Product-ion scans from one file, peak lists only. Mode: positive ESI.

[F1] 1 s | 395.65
119.95: 4, 161.01: 8, 175.05: 6, 232.20: 6, 238.13: 32, 239.10: 22, 240.05: 5, 252.08: 21, 253.10: 13, 362.29: 9, 377.27: 8, 378.30: 5, 379.22: 100, 380.25: 27

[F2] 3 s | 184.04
56.95: 5, 66.89: 19, 68.92: 10, 69.98: 23, 70.93: 7, 80.89: 6, 82.89: 8, 84.92: 8, 94.95: 10, 98.88: 34, 109.00: 76, 112.89: 7, 123.06: 5, 126.91: 12, 137.01: 24, 138.02: 8, 142.93: 20, 153.89: 28, 154.94: 59, 155.99: 8, 164.90: 100, 165.89: 36, 167.01: 17, 168.05: 5

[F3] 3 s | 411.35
213.06: 8, 240.07: 41, 241.02: 9, 255.06: 8, 378.27: 68, 379.31: 24, 380.38: 4, 382.39: 7, 392.29: 69, 393.29: 26, 394.32: 7, 395.23: 100, 396.23: 28

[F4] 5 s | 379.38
182.99: 7, 210.04: 5, 222.12: 7, 223.06: 7, 224.10: 6, 237.05: 100, 238.15: 50, 239.06: 28, 250.17: 6, 251.13: 13, 252.09: 21, 279.17: 8, 280.34: 5, 286.16: 70, 287.24: 16, 336.23: 6, 350.22: 16, 351.33: 13, 360.32: 12, 361.20: 21, 362.35: 6

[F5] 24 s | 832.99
552.46: 12, 553.50: 26, 560.41: 21, 561.49: 45, 573.44: 10, 574.44: 51, 575.51: 100, 588.63: 12, 589.49: 38, 685.14: 6, 731.49: 7, 813.45: 12, 814.55: 8

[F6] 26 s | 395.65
119.85: 4, 160.95: 6, 174.99: 4, 232.20: 5, 238.09: 31, 239.08: 23, 240.11: 4, 252.05: 20, 253.06: 14, 362.25: 8, 377.30: 7, 378.25: 4, 379.18: 100, 380.21: 29, 381.27: 4

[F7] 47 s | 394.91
120.02: 4, 160.96: 8, 174.97: 5, 232.20: 6, 238.04: 30, 239.08: 22, 240.03: 5, 252.11: 23, 253.09: 13, 362.25: 10, 363.19: 5, 377.28: 9, 378.32: 5, 379.23: 100, 380.22: 28

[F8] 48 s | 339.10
149.02: 4, 184.17: 5, 198.23: 5, 212.16: 6, 226.10: 5, 240.15: 6, 254.21: 7, 268.26: 5, 282.33: 5, 303.26: 48, 304.27: 8, 321.19: 100, 322.18: 16

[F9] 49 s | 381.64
191.04: 6, 235.05: 9, 268.87: 6, 322.05: 7, 350.41: 8, 352.27: 12, 362.14: 23, 363.08: 100, 364.23: 21, 365.25: 29, 372.87: 10

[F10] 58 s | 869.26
338.33: 100, 473.23: 14, 475.05: 9, 585.22: 7, 599.45: 30, 849.40: 7, 850.46: 13, 851.37: 20

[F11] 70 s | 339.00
148.99: 4, 156.05: 4, 184.11: 5, 198.10: 4, 212.21: 7, 226.17: 7, 240.15: 7, 254.17: 6, 268.28: 7, 282.23: 5, 303.21: 49, 304.23: 14, 321.25: 100, 322.23: 24

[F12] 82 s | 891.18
360.27: 4, 383.25: 32, 467.42: 14, 494.55: 5, 548.18: 5, 553.43: 54, 627.37: 100, 628.23: 8, 872.15: 18

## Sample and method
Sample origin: Streptomyces coelicolor
Acquired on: LTQ FT
Preparation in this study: nanoDESI-MS directly from colonies on agar; polar and non-polar extraction solvents; LTQ FT instrument.
Material: colony on agar
Time: day 4
Method: nanoDESI-MS non-polar
Treatment: untreated control
Project: Streptomyces coelicolor vs. bacterial signaling molecules
